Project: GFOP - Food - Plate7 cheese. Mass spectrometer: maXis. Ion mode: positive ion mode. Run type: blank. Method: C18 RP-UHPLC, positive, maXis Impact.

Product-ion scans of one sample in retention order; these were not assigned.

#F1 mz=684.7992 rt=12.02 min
157.0992 (9)
232.1378 (13)
369.3610 (8)
380.2408 (9)
409.2664 (9)
438.7936 (7)
447.2979 (10)
448.2916 (8)
467.3135 (17)
510.3182 (8)
559.5165 (8)
665.4430 (17)
670.7875 (10)
671.1183 (18)
671.4606 (8)
684.7961 (100)

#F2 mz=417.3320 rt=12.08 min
84.9584 (3)
109.1010 (3)
119.0855 (3)
121.0992 (3)
147.1172 (7)
161.1302 (9)
175.1433 (3)
215.1758 (3)
221.0568 (3)
232.9252 (4)
250.9356 (8)
285.1823 (3)
295.1984 (4)
303.1807 (13)
311.1923 (3)
313.2041 (32)
314.2097 (7)
321.1958 (3)
329.2068 (4)
331.2153 (100)
332.2201 (22)
333.2227 (4)
339.2243 (6)
340.2198 (3)
349.2294 (12)
350.2276 (7)
353.2147 (4)
357.2315 (4)
369.3571 (5)
370.3596 (4)

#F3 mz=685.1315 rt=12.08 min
99.0784 (3)
203.1125 (9)
223.1281 (3)
232.1332 (6)
232.9294 (3)
250.9390 (8)
255.1578 (3)
261.1581 (3)
319.1954 (4)
331.2146 (4)
347.1727 (3)
348.2192 (3)
369.3528 (6)
389.2511 (3)
405.2152 (3)
406.2613 (3)
409.2666 (4)
447.2880 (3)
463.2486 (2)
467.3053 (3)
496.3348 (4)
510.8638 (3)
563.3732 (3)
621.4157 (3)
679.4708 (2)
680.4844 (3)
685.1303 (100)

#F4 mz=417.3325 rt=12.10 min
81.0713 (2)
90.9768 (2)
95.0864 (3)
105.0654 (5)
109.1005 (3)
133.1003 (3)
147.1185 (6)
148.1197 (3)
149.1320 (4)
161.1293 (3)
250.9392 (4)
257.2276 (2)
259.2404 (3)
295.1935 (4)
303.1826 (10)
311.1907 (3)
313.2087 (23)
314.2046 (9)
321.2039 (3)
329.2022 (4)
331.2147 (100)
332.2192 (18)
333.2180 (3)
335.2115 (5)
339.2192 (7)
349.2262 (19)
350.2329 (6)
357.2325 (5)
369.3524 (5)

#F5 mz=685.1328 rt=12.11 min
161.1333 (4)
203.1118 (9)
223.1265 (4)
249.1019 (4)
250.9384 (11)
313.1973 (4)
369.3578 (7)
379.2423 (4)
389.2473 (4)
405.2189 (6)
406.2616 (4)
563.3776 (3)
615.4894 (4)
683.4491 (3)
685.1303 (100)

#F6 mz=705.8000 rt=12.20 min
135.1196 (3)
161.1338 (3)
214.1264 (3)
215.1798 (3)
243.1481 (2)
249.0984 (4)
287.2749 (2)
318.1692 (3)
324.1868 (3)
331.2122 (3)
337.2073 (4)
339.2195 (8)
355.2134 (3)
357.2311 (3)
369.3545 (10)
370.3520 (5)
411.2446 (3)
423.2740 (3)
452.2840 (4)
510.3297 (3)
510.8243 (3)
533.3329 (3)
549.4917 (2)
657.4370 (4)
672.7717 (3)
675.4539 (8)
676.4621 (6)
690.4568 (5)
690.7907 (3)
692.1174 (6)
692.4571 (7)
692.7883 (8)
703.4633 (5)
703.7971 (4)
704.1329 (6)
705.8006 (100)

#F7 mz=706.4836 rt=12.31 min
135.1173 (2)
203.1097 (3)
232.1355 (4)
250.9395 (3)
339.2243 (4)
347.1805 (3)
357.2298 (2)
369.3517 (7)
370.3623 (4)
405.2179 (3)
447.2972 (3)
467.8224 (3)
658.4456 (3)
675.4558 (5)
690.1317 (4)
690.4680 (4)
703.4493 (3)
703.5428 (2)
704.1407 (22)
704.4774 (31)
704.8067 (18)
706.4826 (100)

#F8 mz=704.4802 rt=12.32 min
203.1054 (9)
339.2256 (9)
369.3478 (23)
370.3610 (9)
438.2920 (10)
563.3685 (7)
658.4518 (7)
675.4530 (19)
704.4807 (100)

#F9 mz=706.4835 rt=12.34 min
147.1164 (3)
149.1334 (2)
203.1136 (3)
331.2164 (2)
339.2227 (4)
357.2233 (2)
369.3517 (3)
438.2957 (2)
467.3103 (2)
690.7956 (2)
704.1466 (27)
704.4772 (16)
704.8135 (14)
706.4834 (100)

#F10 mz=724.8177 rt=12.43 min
209.0703 (5)
249.0977 (10)
307.1415 (8)
369.3518 (6)
423.2700 (4)
452.2812 (4)
533.3251 (6)
685.4402 (21)
686.4377 (10)
692.1278 (6)
692.4498 (5)
692.7972 (4)
704.4240 (5)
706.1480 (5)
706.4904 (7)
706.8117 (6)
709.4726 (7)
709.8023 (8)
710.1401 (9)
711.4702 (32)
711.8045 (38)
712.1376 (28)
712.4649 (8)
712.7955 (5)
722.4808 (5)
724.8108 (100)

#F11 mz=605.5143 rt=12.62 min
605.4249 (11)
605.5124 (100)

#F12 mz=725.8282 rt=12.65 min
467.3018 (4)
685.4311 (13)
686.4374 (6)
723.5036 (16)
723.8278 (12)
724.1650 (11)
725.8319 (100)

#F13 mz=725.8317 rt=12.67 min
685.4382 (9)
686.4432 (3)
723.4911 (12)
723.8312 (12)
724.1562 (5)
725.8299 (100)

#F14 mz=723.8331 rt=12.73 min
467.3105 (28)
685.4343 (57)
721.4710 (25)
723.8298 (100)

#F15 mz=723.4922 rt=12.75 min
409.7721 (22)
438.2929 (22)
685.4330 (52)
721.4728 (29)
723.4962 (100)

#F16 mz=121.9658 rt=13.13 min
64.9285 (46)
83.0605 (100)
98.9497 (35)
107.0617 (58)
121.9657 (42)
